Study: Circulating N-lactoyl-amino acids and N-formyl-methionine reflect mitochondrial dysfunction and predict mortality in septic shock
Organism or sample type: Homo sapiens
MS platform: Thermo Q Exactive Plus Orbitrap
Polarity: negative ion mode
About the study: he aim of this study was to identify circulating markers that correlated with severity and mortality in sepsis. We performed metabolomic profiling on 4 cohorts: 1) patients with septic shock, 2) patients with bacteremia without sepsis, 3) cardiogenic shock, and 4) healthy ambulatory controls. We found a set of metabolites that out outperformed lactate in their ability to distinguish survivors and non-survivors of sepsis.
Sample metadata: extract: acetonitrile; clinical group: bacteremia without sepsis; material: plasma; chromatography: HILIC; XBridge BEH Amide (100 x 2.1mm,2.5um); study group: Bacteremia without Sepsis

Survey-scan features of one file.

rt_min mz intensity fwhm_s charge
5.21 303.113 1.9e5 7 -
5.21 207.051 1.8e5 17 -
5.21 371.126 1.7e5 15 -
5.21 186.077 1.7e5 17 -
5.21 93.046 1.5e5 10 -
5.21 226.083 1.2e5 8 -
5.21 134.178 1.2e5 8 -
5.21 155.021 1.1e5 12 -
5.23 553.189 6.7e5 15 -
5.23 162.041 4.5e5 6 -
5.23 265.093 3.8e5 6 -
5.23 135.012 2.3e5 9 -
5.23 126.020 2.1e5 9 -
5.23 187.061 1.9e5 3 -
5.23 231.087 1.7e5 6 -
5.23 99.020 1.3e5 12 -
5.25 189.003 5.7e5 7 -
5.25 353.105 5.2e5 5 -
5.25 319.067 3.7e5 5 -
5.25 226.039 3.4e5 4 -
5.25 287.089 2.6e5 4 -
5.25 118.051 2.3e5 5 -
5.25 114.934 1.3e5 8 -
5.25 143.071 7.4e4 13 -
5.27 245.043 9.2e5 5 -
5.27 278.070 8.5e5 5 -
5.27 547.042 7.6e5 5 -
5.27 96.021 7.3e5 7 -
5.27 284.145 6.2e5 5 -
5.27 145.014 5.8e5 6 -
5.27 411.127 5.3e5 4 -
5.27 183.029 5.2e5 6 -
5.27 373.006 3.1e5 6 -
5.27 246.098 2.7e5 7 -
5.27 225.088 2.7e5 6 -
5.27 256.094 2.6e5 4 -
5.27 737.052 2.2e5 5 -
5.27 117.929 2.2e5 13 -
5.27 372.042 2.0e5 5 -
5.27 112.999 1.9e5 5 -
5.27 230.103 1.5e5 6 -
5.27 258.986 1.4e5 7 -
5.27 156.012 1.0e5 13 -
5.27 111.031 9.8e4 14 -
5.27 345.069 8.2e4 9 -
5.29 124.015 9.2e5 6 -
5.29 266.946 8.6e5 7 -
5.29 200.986 5.4e5 7 -
5.29 454.093 2.8e5 6 -
5.29 211.028 2.8e5 8 -
5.29 187.097 2.4e5 12 -
5.29 334.041 2.3e5 5 -
5.29 181.001 2.3e5 9 -
5.29 96.960 2.0e5 5 -
5.29 213.017 1.6e5 5 -
5.29 87.020 1.5e5 11 -
5.29 267.946 1.2e5 5 -
5.29 97.005 1.1e5 5 -
5.29 199.007 1.1e5 7 -
5.29 203.056 6.6e4 9 -
5.29 104.044 5.2e4 9 -
5.31 209.067 7.4e5 8 -
5.33 278.981 6.3e5 7 -
5.33 171.041 5.8e5 7 -
5.33 322.083 5.8e5 5 -
5.33 191.020 4.2e5 8 -
5.33 343.995 3.6e5 7 -
5.33 333.069 3.3e5 4 -
5.33 293.114 3.3e5 5 -
5.33 285.002 3.2e5 7 -
5.33 199.969 3.1e5 8 -
5.33 328.103 2.8e5 7 -
5.33 251.077 2.7e5 14 -
5.33 239.004 2.4e5 5 -
5.33 386.060 2.4e5 5 -
5.33 223.082 2.1e5 9 -
5.33 279.053 1.7e5 5 -
5.33 346.079 1.2e5 6 -
5.33 88.988 9.5e4 6 -
5.33 283.264 8.8e4 16 -
5.33 122.025 8.6e4 14 -
5.33 241.108 8.2e4 6 -
5.33 157.087 5.6e4 5 -
5.35 328.072 2.9e5 5 -
5.35 193.035 2.2e5 22 -
5.35 239.024 1.9e5 5 -
5.35 194.906 1.5e5 5 -
5.35 359.048 1.3e5 5 -
5.35 256.236 4.8e4 7 -
5.37 157.062 5.6e5 5 -
5.37 219.052 5.3e5 6 -
5.37 337.095 5.3e5 4 -
5.37 88.041 4.8e5 7 -
5.37 415.183 4.3e5 7 -
5.37 142.992 2.8e5 5 -
5.37 159.077 2.7e5 5 -
5.37 232.082 1.9e5 6 -
5.37 130.008 1.5e5 5 -
5.37 77.016 9.7e4 16 -
5.39 590.995 9.3e5 6 1
5.39 394.135 7.6e5 5 -
5.39 379.145 4.7e5 5 -
5.39 441.198 4.6e5 4 -
5.39 146.082 3.4e5 5 -
5.39 84.009 1.8e5 6 -
5.39 688.971 1.7e5 6 -
5.39 132.067 1.7e5 8 -
5.39 628.950 1.3e5 6 -
5.39 145.051 9.0e4 8 -
5.39 259.082 6.6e4 5 -
5.39 302.954 6.3e4 7 -
5.39 126.031 4.9e4 7 -
5.41 102.056 7.1e5 4 -
5.41 103.040 7.0e5 23 -
5.41 141.067 2.2e5 6 -
5.41 265.075 1.0e5 6 -
5.41 244.113 9.7e4 15 -
5.41 726.927 6.8e4 7 -
5.43 343.074 5.3e5 5 -
5.43 187.001 4.9e5 8 -
5.43 200.033 3.3e5 5 -
5.43 190.011 2.6e5 17 -
5.43 238.093 2.6e5 6 -
5.43 277.033 2.3e5 6 -
5.43 181.072 2.2e5 5 -
5.43 233.007 1.9e5 5 -
5.43 264.998 1.8e5 8 -
5.43 168.991 1.7e5 5 -
5.43 435.031 1.3e5 8 -
5.43 217.012 1.3e5 5 -
5.43 441.051 9.9e4 5 -
5.43 400.931 8.1e4 7 -
5.43 448.846 7.7e4 6 -
5.43 375.010 6.4e4 5 -
5.45 238.994 4.7e5 14 -
5.45 134.944 1.5e5 15 -
5.45 392.937 9.9e4 9 -
5.45 491.860 9.0e4 16 -
5.47 101.061 8.5e5 15 -
5.47 336.971 6.9e5 13 1
5.47 454.919 6.2e5 12 -
5.47 784.787 5.8e5 10 1
5.47 434.948 4.5e5 12 -
5.47 354.925 4.1e5 15 -
5.47 338.929 4.1e5 14 -
5.47 604.865 4.1e5 13 -
5.47 132.946 3.8e5 16 -
5.47 436.906 2.5e5 12 -
5.47 160.968 2.4e5 20 -
5.47 532.925 2.2e5 7 -
5.47 650.852 1.9e5 14 -
5.47 240.952 1.6e5 14 -
5.47 436.946 1.5e5 9 -
5.47 690.809 1.4e5 9 -
5.47 748.851 1.3e5 9 -
5.47 340.927 1.3e5 10 -
5.47 736.796 1.2e5 5 -
5.47 940.806 1.1e5 8 -
5.47 629.860 1.1e5 9 -
5.47 356.923 9.3e4 14 -
5.47 630.902 7.1e4 5 -
5.47 214.049 7.0e4 6 -
5.47 394.895 5.8e4 5 -
5.49 744.853 9.3e5 9 1
5.49 588.834 8.1e5 15 1
5.49 552.896 3.9e5 12 -
5.49 237.952 3.6e5 13 -
5.49 454.899 2.9e5 13 -
5.49 882.765 2.9e5 10 1
5.49 492.855 2.8e5 16 -
5.49 143.970 2.1e5 15 -
5.49 606.863 1.9e5 13 -
5.49 155.925 1.9e5 15 -
5.49 214.955 1.9e5 19 -
5.49 531.883 1.8e5 12 -
5.49 650.875 1.8e5 10 -
5.49 844.828 1.7e5 7 -
5.49 453.905 1.1e5 13 -
5.49 591.836 7.9e4 6 -
5.49 788.785 6.7e4 5 -
5.51 356.940 6.8e5 12 -
5.51 97.977 5.8e5 15 -
5.51 550.878 5.7e5 15 1
5.51 433.906 4.5e5 12 -
5.51 648.853 3.5e5 14 -
5.51 842.829 2.8e5 9 -
5.51 187.109 2.5e5 6 -
5.51 158.071 1.9e5 13 -
5.51 171.006 1.7e5 13 -
5.51 435.904 1.2e5 13 -
5.51 258.964 1.2e5 13 -
5.51 122.960 1.0e5 16 -
5.51 534.883 1.0e5 12 -
5.51 510.884 9.5e4 12 -
5.51 71.878 8.9e4 9 -
5.51 592.830 8.1e4 10 -
5.51 99.976 4.3e4 9 -
5.52 577.925 7.4e5 6 -
5.52 130.051 6.8e5 7 -
5.52 440.948 6.6e5 6 -
